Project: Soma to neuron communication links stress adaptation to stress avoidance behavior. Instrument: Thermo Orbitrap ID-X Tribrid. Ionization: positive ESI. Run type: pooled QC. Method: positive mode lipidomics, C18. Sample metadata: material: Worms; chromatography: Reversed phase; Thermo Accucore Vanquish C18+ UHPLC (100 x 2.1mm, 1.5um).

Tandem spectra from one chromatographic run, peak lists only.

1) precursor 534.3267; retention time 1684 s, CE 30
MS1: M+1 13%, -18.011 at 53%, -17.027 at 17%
366.7475 / 85, 97.0643 / 100, 89.1237 / 79, 73.0468 / 86, 67.9694 / 71

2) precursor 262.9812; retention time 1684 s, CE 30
132.1382 / 20, 104.9919 / 100, 98.5788 / 18, 79.6246 / 19, 56.1578 / 19, 52.4347 / 21

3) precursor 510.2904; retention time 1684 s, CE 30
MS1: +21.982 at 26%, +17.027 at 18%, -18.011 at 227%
315.0838 / 99, 294.4817 / 80, 268.1378 / 99, 214.7228 / 85, 146.7217 / 94, 103.8358 / 100

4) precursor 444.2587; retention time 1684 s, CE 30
244.4611 / 51, 169.0868 / 72, 88.1118 / 100, 81.4717 / 51, 74.0960 / 75, 72.7909 / 58, 65.3077 / 50, 61.6796 / 54

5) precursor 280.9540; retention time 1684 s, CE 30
276.9259 / 14, 216.8985 / 13, 123.0800 / 16, 113.8527 / 13, 104.9920 / 100, 86.8996 / 13, 55.9904 / 12

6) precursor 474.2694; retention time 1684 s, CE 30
116.8702 / 58, 97.0644 / 48, 88.1119 / 100, 59.0602 / 74, 58.9834 / 52

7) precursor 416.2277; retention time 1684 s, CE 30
143.0307 / 21, 88.1121 / 100, 74.0963 / 29, 59.0601 / 28

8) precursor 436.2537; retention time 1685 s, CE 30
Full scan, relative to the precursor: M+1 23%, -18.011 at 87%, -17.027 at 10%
341.0815 / 83, 214.7872 / 88, 123.0805 / 100, 88.1113 / 85

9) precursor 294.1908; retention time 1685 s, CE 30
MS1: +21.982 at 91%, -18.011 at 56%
193.1227 / 73, 131.9426 / 79, 123.0807 / 100, 115.2163 / 72, 101.7983 / 81, 89.2925 / 68, 78.2992 / 67, 72.4672 / 69, 68.8482 / 67

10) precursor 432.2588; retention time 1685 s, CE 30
313.5268 / 18, 171.6792 / 20, 121.7643 / 20, 99.0435 / 23, 88.1118 / 100, 74.0962 / 36, 67.2863 / 21

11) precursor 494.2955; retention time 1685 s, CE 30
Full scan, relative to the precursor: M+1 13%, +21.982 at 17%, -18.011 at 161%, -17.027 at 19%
475.5425 / 63, 300.8880 / 60, 144.9262 / 65, 84.9507 / 73, 59.0605 / 100

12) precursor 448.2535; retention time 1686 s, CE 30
99.0440 / 49, 97.0649 / 33, 88.1120 / 100, 59.0606 / 29

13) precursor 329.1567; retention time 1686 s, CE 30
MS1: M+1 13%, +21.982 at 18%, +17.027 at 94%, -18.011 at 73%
329.1571 / 100, 136.4284 / 71, 104.0223 / 57, 91.9549 / 55, 50.1307 / 57

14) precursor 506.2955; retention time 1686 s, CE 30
108.9329 / 40, 97.0645 / 46, 88.1120 / 100, 59.0598 / 44, 54.9647 / 37

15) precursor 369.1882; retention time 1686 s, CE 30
303.8469 / 85, 85.9936 / 88, 79.8953 / 100, 78.6186 / 90, 60.7625 / 92, 52.8302 / 85

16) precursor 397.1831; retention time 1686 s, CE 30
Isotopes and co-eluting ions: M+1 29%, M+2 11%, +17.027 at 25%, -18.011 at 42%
123.0811 / 100, 116.1129 / 96, 79.6685 / 85

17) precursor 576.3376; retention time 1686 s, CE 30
479.7983 / 90, 380.8893 / 88, 371.8631 / 91, 123.0809 / 100, 110.0732 / 85, 97.9964 / 88, 88.1119 / 93

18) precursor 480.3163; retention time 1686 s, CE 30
473.5101 / 75, 455.7081 / 64, 430.6539 / 68, 402.9883 / 67, 178.1660 / 80, 59.0603 / 100, 52.9549 / 77

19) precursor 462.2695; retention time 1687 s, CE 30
268.1422 / 47, 135.1161 / 58, 99.0437 / 65, 88.1121 / 100, 59.0604 / 49

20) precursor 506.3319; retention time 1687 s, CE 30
267.9772 / 51, 248.7504 / 45, 116.1245 / 46, 99.0439 / 92, 97.0644 / 41, 88.1118 / 100, 59.0601 / 76

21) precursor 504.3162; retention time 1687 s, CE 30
325.9742 / 40, 262.7931 / 43, 153.9324 / 47, 123.0804 / 82, 88.1118 / 100, 74.0958 / 46

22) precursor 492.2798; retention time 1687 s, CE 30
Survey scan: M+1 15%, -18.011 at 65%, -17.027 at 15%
98.5341 / 59, 95.1439 / 62, 79.7394 / 59, 74.0968 / 61, 59.3243 / 65, 59.0601 / 100

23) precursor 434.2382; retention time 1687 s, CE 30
169.0861 / 49, 136.0274 / 31, 123.0799 / 34, 88.1122 / 88, 74.0963 / 100, 72.0182 / 36

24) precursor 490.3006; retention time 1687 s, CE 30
105.9236 / 38, 88.1118 / 100, 59.0605 / 50, 54.9657 / 30

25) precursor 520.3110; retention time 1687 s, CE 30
214.4849 / 51, 157.6507 / 53, 123.0809 / 74, 88.1122 / 100

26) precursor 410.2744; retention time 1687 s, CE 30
361.2514 / 84, 344.1807 / 86, 319.1972 / 81, 233.1705 / 84, 195.1801 / 85, 123.0798 / 92, 92.9888 / 100, 88.1128 / 79, 68.9169 / 78, 50.0486 / 87

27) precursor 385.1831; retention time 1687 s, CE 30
312.8094 / 82, 237.1138 / 82, 97.0650 / 100, 80.0239 / 72

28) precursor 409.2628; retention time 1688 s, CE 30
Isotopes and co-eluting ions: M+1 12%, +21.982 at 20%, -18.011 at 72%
317.6079 / 100, 73.5234 / 79, 64.5938 / 92, 55.2387 / 76

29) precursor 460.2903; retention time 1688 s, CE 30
119.0854 / 49, 97.0644 / 38, 88.1120 / 100, 53.9687 / 39, 51.0593 / 36

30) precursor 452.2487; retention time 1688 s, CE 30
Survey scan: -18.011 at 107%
303.8156 / 88, 262.1874 / 77, 255.7246 / 88, 178.9182 / 100, 127.9693 / 84, 123.0808 / 97, 100.8821 / 98, 95.0587 / 90

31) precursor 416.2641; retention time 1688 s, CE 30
240.9118 / 39, 99.0431 / 34, 88.1119 / 100, 74.0968 / 45

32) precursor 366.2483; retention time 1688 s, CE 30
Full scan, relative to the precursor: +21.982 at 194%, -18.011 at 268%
294.0875 / 76, 268.4329 / 89, 252.7452 / 82, 231.7276 / 100, 146.6800 / 92, 63.2456 / 83

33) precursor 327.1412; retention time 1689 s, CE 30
275.0066 / 87, 218.0109 / 100, 118.3690 / 80

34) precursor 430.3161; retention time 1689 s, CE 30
352.8162 / 37, 171.0998 / 42, 88.1118 / 100, 83.3025 / 33, 70.2285 / 31, 57.2786 / 30, 53.4415 / 33

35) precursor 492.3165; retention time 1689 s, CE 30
488.8728 / 67, 232.9923 / 87, 97.0647 / 97, 88.1124 / 100, 74.0962 / 97, 59.0603 / 84

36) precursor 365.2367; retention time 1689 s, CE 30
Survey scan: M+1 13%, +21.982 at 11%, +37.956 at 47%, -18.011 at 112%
204.2596 / 70, 99.8253 / 68, 95.0587 / 68, 64.1280 / 74, 59.0604 / 100

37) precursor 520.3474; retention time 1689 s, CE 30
464.5476 / 82, 137.0980 / 86, 102.1270 / 91, 97.8882 / 79, 97.0648 / 92, 88.1117 / 100, 80.0943 / 84, 59.0602 / 87

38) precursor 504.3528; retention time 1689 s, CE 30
99.0442 / 55, 88.1118 / 100, 81.8985 / 34, 59.0603 / 35

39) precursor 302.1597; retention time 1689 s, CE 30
240.1081 / 100, 128.1218 / 86, 85.9104 / 78, 53.0118 / 76

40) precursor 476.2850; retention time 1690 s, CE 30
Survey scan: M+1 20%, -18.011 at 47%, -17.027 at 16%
123.0800 / 58, 121.1006 / 50, 113.0594 / 57, 74.0962 / 100, 71.9703 / 68, 66.0450 / 53, 63.0883 / 49

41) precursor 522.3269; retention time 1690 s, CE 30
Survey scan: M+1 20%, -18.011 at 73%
387.9196 / 59, 326.8811 / 63, 149.0538 / 54, 101.0596 / 74, 99.0440 / 72, 98.1247 / 53, 97.0650 / 100, 88.1119 / 60

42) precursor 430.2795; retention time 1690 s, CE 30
184.3009 / 26, 177.6921 / 24, 132.4103 / 24, 110.5473 / 26, 99.0432 / 26, 88.1119 / 100, 64.0472 / 23, 63.6271 / 24

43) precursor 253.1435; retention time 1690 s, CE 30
123.0807 / 100, 90.1625 / 84, 64.6056 / 68

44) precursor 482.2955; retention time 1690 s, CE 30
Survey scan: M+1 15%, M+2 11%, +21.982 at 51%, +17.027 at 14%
103.6192 / 93, 56.0696 / 100

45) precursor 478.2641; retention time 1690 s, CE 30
470.8820 / 50, 122.1456 / 51, 113.0596 / 72, 101.0593 / 78, 88.1123 / 66, 74.0964 / 65, 59.0604 / 100

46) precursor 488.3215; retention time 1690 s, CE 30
103.0217 / 38, 96.5397 / 38, 88.4500 / 44, 88.1121 / 100, 75.2171 / 38, 74.0965 / 62, 56.1037 / 37, 54.1636 / 40

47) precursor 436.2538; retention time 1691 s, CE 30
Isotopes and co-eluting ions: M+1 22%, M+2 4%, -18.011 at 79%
232.7186 / 100, 116.0718 / 78, 101.0602 / 90, 68.8070 / 89, 67.2406 / 84, 53.1687 / 80

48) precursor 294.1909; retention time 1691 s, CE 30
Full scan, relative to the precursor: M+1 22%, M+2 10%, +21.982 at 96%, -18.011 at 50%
228.2602 / 88, 212.3552 / 94, 205.1225 / 98, 126.8589 / 100

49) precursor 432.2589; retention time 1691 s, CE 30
97.0643 / 27, 88.1117 / 100, 74.0964 / 24, 74.0692 / 23

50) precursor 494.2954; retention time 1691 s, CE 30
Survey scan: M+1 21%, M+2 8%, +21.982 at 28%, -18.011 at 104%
293.0439 / 75, 113.0593 / 99, 99.0436 / 100, 62.0011 / 86, 59.0603 / 83

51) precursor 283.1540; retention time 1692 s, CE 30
167.5010 / 52, 148.1279 / 52, 138.2079 / 53, 104.9923 / 100, 101.0948 / 52, 86.2788 / 48, 65.4149 / 48, 59.2585 / 51, 51.4198 / 52

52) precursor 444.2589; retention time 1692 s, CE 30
161.7575 / 47, 147.8445 / 39, 121.6805 / 47, 88.1120 / 100, 86.8299 / 48, 76.4040 / 48, 55.6071 / 43, 55.2240 / 42, 53.4940 / 49

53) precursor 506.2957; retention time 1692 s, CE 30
303.3786 / 31, 218.0117 / 29, 99.0440 / 46, 97.0645 / 73, 88.1120 / 100, 59.0602 / 30

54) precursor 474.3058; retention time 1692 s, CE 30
102.1273 / 55, 97.0647 / 54, 88.1124 / 100, 59.0604 / 82

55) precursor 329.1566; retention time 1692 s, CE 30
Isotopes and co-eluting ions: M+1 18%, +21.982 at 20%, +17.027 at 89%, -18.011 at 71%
282.1519 / 100, 176.0316 / 97, 137.0576 / 93, 67.9349 / 100

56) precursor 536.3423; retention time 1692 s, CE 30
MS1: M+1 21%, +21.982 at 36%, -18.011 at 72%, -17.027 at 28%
470.5879 / 93, 186.1610 / 94, 160.7418 / 82, 153.6992 / 100, 141.4417 / 79, 83.8839 / 93

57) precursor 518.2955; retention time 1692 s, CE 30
367.8777 / 64, 344.2104 / 53, 334.2284 / 57, 287.7708 / 68, 142.0124 / 50, 96.1256 / 46, 88.1122 / 100, 59.0604 / 51

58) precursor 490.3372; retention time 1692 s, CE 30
148.0007 / 29, 140.9453 / 30, 129.0539 / 29, 97.0651 / 33, 88.1121 / 100, 74.0968 / 26

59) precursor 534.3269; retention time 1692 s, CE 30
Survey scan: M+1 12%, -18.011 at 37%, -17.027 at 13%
498.3260 / 81, 474.2509 / 60, 275.8090 / 76, 262.9569 / 66, 141.0928 / 72, 88.1119 / 87, 59.0604 / 100

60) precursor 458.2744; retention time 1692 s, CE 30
389.0585 / 82, 104.9926 / 100, 102.1281 / 84, 99.8575 / 75

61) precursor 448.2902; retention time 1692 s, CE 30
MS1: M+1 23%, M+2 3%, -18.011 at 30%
358.3937 / 23, 293.2493 / 21, 99.0436 / 44, 88.1119 / 100

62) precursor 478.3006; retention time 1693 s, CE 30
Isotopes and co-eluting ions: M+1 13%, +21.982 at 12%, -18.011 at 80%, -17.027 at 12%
170.8929 / 50, 99.0437 / 100, 97.0649 / 66, 93.3033 / 50, 56.6347 / 48

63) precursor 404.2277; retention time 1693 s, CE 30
160.3046 / 32, 115.0934 / 32, 88.1121 / 100, 68.6151 / 30

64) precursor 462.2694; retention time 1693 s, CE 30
113.0599 / 38, 111.8887 / 32, 102.1275 / 34, 99.0441 / 35, 88.1121 / 100, 75.0725 / 31

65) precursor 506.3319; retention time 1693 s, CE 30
113.0606 / 28, 99.0440 / 41, 97.0646 / 38, 88.1120 / 100, 59.0608 / 31

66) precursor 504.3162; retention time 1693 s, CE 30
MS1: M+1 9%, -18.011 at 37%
430.3461 / 40, 304.1598 / 35, 88.1120 / 100, 77.0683 / 44

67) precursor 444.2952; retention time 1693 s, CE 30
359.9591 / 49, 89.5482 / 42, 88.7249 / 39, 88.1123 / 100

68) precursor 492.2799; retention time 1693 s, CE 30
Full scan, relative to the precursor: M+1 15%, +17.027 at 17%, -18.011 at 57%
420.8572 / 62, 324.9107 / 60, 133.1447 / 59, 97.0648 / 66, 91.0844 / 61, 88.1121 / 100

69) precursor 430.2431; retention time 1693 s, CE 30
266.0341 / 38, 195.0996 / 39, 147.9220 / 30, 102.1280 / 43, 88.1119 / 100, 59.0602 / 71

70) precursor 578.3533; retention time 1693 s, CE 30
539.2905 / 100, 529.3923 / 93, 528.8986 / 97, 447.0838 / 87, 299.1086 / 84, 105.8734 / 87

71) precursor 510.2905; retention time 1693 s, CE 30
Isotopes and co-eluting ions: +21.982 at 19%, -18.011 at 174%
227.7360 / 100, 225.6966 / 96, 187.7479 / 80, 142.3918 / 78, 140.9963 / 79, 99.9534 / 83, 55.6386 / 80, 55.4432 / 78

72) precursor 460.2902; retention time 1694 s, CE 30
168.9072 / 84, 88.1118 / 100, 72.9863 / 97, 64.0045 / 79, 59.0605 / 97

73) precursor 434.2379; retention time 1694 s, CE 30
378.9170 / 54, 237.2389 / 42, 109.0642 / 43, 99.0445 / 46, 88.1117 / 89, 74.0963 / 100, 55.8954 / 43

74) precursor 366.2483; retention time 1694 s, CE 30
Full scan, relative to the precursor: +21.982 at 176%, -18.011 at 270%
174.6667 / 88, 167.7803 / 85, 138.9650 / 100, 113.2800 / 89, 83.2386 / 98, 79.8160 / 100, 72.9794 / 96, 64.0516 / 98, 50.4015 / 91

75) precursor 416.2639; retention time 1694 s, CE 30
152.1258 / 37, 100.0244 / 33, 88.1121 / 100, 61.9241 / 53

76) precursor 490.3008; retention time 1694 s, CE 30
392.1590 / 39, 88.1118 / 100, 81.0549 / 38, 59.0605 / 62

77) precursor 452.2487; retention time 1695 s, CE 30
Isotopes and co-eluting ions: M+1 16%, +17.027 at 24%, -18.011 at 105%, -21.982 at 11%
281.9116 / 94, 184.6916 / 97, 137.6782 / 99, 107.6639 / 100, 107.5712 / 95, 65.6244 / 99, 58.7434 / 98

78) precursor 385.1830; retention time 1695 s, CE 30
309.7078 / 55, 137.0576 / 48, 123.0412 / 100, 109.0203 / 53, 62.8951 / 46

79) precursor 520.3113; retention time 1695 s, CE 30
261.7827 / 62, 141.0913 / 51, 137.0114 / 45, 129.0873 / 54, 101.0593 / 58, 88.1119 / 69, 59.0605 / 100

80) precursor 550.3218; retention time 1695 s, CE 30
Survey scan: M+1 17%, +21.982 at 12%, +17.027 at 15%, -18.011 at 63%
295.1254 / 72, 130.8008 / 69, 88.1119 / 100, 61.0014 / 66

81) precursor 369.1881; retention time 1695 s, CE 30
209.0781 / 76, 123.0801 / 100, 123.0419 / 78, 88.6676 / 53, 65.6673 / 53

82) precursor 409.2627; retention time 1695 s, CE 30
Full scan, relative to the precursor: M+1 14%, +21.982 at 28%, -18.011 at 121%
396.5824 / 100, 149.2379 / 100, 64.0415 / 94, 50.0281 / 94

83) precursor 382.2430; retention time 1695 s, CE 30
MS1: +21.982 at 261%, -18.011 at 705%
186.7827 / 91, 178.3085 / 82, 116.6993 / 82, 103.1537 / 98, 81.6820 / 87, 66.3221 / 86, 64.6626 / 80, 63.0187 / 82, 59.2682 / 100, 56.9310 / 98

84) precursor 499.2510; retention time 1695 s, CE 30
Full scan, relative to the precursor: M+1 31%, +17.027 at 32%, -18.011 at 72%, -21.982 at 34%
494.9094 / 97, 490.7616 / 75, 473.7671 / 85, 310.1949 / 77, 139.1189 / 71, 59.0604 / 100, 55.9803 / 77

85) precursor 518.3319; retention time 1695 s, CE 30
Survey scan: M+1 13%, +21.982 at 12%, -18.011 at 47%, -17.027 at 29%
129.3689 / 47, 126.2542 / 46, 88.1122 / 100, 85.8954 / 52, 70.4536 / 47, 59.0602 / 49

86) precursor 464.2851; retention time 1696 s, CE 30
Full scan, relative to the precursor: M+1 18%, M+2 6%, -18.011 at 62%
305.7680 / 69, 193.9702 / 69, 102.1274 / 71, 97.0650 / 100, 71.0680 / 59

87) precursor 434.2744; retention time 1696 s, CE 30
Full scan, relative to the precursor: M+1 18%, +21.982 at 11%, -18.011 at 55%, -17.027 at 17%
123.0810 / 44, 120.8850 / 39, 99.0804 / 46, 88.1121 / 90, 74.0964 / 100

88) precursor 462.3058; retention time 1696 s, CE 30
169.0868 / 43, 137.0983 / 38, 102.1275 / 65, 101.0593 / 49, 99.0442 / 53, 97.0646 / 38, 88.1123 / 100, 59.0602 / 34

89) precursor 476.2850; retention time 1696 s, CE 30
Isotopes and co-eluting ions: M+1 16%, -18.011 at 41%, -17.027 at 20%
298.9095 / 64, 236.1021 / 71, 182.2040 / 59, 102.0370 / 59, 99.0444 / 76, 97.0649 / 100, 88.1118 / 81, 68.0198 / 62, 59.0604 / 69

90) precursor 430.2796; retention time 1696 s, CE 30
426.4650 / 33, 206.8831 / 31, 88.1120 / 100, 74.0965 / 33

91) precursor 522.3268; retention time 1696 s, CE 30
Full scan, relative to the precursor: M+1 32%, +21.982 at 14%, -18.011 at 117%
469.2439 / 60, 409.2400 / 68, 367.8390 / 70, 112.0926 / 59, 99.0442 / 100, 97.0648 / 89, 72.9115 / 63

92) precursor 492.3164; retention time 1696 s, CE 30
233.3746 / 79, 203.6887 / 80, 144.4410 / 66, 97.0648 / 81, 95.1527 / 81, 88.7641 / 71, 88.1119 / 100, 86.7510 / 80, 59.0601 / 84

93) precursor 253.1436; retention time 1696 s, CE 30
224.5414 / 79, 190.4852 / 100

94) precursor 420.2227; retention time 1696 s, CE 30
167.0291 / 51, 99.0438 / 100, 88.1114 / 48, 74.0962 / 63

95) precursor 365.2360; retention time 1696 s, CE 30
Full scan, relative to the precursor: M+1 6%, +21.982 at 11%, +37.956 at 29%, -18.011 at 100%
308.7708 / 83, 205.4442 / 83, 141.4715 / 92, 104.9919 / 100, 84.3389 / 89, 70.1846 / 73, 59.7578 / 80

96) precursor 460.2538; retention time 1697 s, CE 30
334.3758 / 51, 319.8245 / 45, 135.0805 / 48, 123.0803 / 83, 119.0854 / 52, 102.1276 / 78, 88.1120 / 100

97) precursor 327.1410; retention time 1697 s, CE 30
240.1457 / 67, 215.9288 / 74, 115.5074 / 68, 76.3073 / 100

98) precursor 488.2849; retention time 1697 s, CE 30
445.2060 / 55, 347.2364 / 60, 241.2459 / 44, 215.8295 / 46, 212.0185 / 51, 136.9614 / 43, 103.1392 / 50, 99.0438 / 56, 88.1122 / 100

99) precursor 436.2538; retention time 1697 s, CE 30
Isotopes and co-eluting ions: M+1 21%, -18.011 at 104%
236.0448 / 77, 206.7769 / 73, 113.0602 / 100, 74.0966 / 72

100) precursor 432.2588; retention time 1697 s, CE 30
161.1112 / 23, 123.0808 / 30, 88.1121 / 100, 87.7249 / 23, 64.3932 / 23

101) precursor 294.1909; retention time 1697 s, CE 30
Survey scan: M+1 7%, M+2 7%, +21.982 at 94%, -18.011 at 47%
291.3100 / 100, 185.4674 / 99, 54.1675 / 98, 51.5467 / 91, 51.5432 / 98

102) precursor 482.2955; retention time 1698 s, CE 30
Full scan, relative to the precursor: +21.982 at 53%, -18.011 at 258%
214.6511 / 100, 118.2826 / 89, 72.2810 / 95, 65.2894 / 91

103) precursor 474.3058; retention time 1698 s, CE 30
287.4559 / 73, 168.0144 / 65, 141.0911 / 58, 88.1119 / 100, 80.4231 / 65, 55.7228 / 59

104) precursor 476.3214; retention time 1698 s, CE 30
473.6679 / 57, 389.7606 / 66, 379.1547 / 63, 237.9405 / 69, 88.1122 / 100, 79.9528 / 61, 74.0963 / 84, 59.0605 / 71

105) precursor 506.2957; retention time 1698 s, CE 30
484.8354 / 47, 329.1398 / 48, 165.1645 / 56, 99.0441 / 84, 88.1119 / 100, 67.9639 / 47, 59.0604 / 45

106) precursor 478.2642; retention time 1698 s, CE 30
277.1306 / 58, 246.0941 / 60, 99.0438 / 100, 97.0653 / 69, 88.1118 / 79

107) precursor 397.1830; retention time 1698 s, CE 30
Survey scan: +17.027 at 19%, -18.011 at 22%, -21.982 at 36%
150.0596 / 95, 141.6705 / 94, 55.7720 / 100, 53.5920 / 97

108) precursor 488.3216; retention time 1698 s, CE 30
138.9894 / 36, 132.8812 / 37, 88.1121 / 100, 73.0956 / 32

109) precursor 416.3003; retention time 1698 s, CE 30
248.4087 / 33, 169.0865 / 39, 122.6780 / 37, 108.4392 / 40, 88.1120 / 100, 58.1422 / 32

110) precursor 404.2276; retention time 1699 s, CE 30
313.6615 / 29, 244.4893 / 29, 99.0438 / 46, 88.1118 / 100, 56.3654 / 28

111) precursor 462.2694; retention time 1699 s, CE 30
102.1274 / 41, 99.0440 / 39, 97.0647 / 47, 91.9114 / 39, 88.1121 / 100, 87.1062 / 32

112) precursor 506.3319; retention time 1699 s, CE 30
494.9751 / 30, 348.0526 / 31, 123.0807 / 37, 101.0598 / 35, 88.1120 / 100

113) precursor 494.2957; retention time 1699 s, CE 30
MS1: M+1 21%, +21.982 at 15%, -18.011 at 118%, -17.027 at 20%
427.7166 / 67, 200.8367 / 61, 115.8397 / 64, 97.0649 / 100, 59.0605 / 86

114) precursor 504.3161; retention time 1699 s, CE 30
262.2836 / 42, 123.0809 / 46, 99.0445 / 48, 97.0647 / 47, 97.0290 / 37, 88.1120 / 100, 59.0602 / 69

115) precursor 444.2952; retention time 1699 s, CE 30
195.8076 / 47, 102.1277 / 69, 88.1117 / 100, 53.8112 / 52

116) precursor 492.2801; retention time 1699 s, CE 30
122.9744 / 60, 121.1030 / 71, 101.0593 / 100, 99.0438 / 79, 88.1125 / 91

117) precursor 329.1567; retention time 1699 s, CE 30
329.1559 / 100, 162.0069 / 86, 161.0041 / 95, 159.9933 / 80

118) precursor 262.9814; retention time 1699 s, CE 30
190.0590 / 24, 104.9921 / 100, 93.0340 / 18, 83.0853 / 21, 71.9617 / 17, 58.9376 / 23
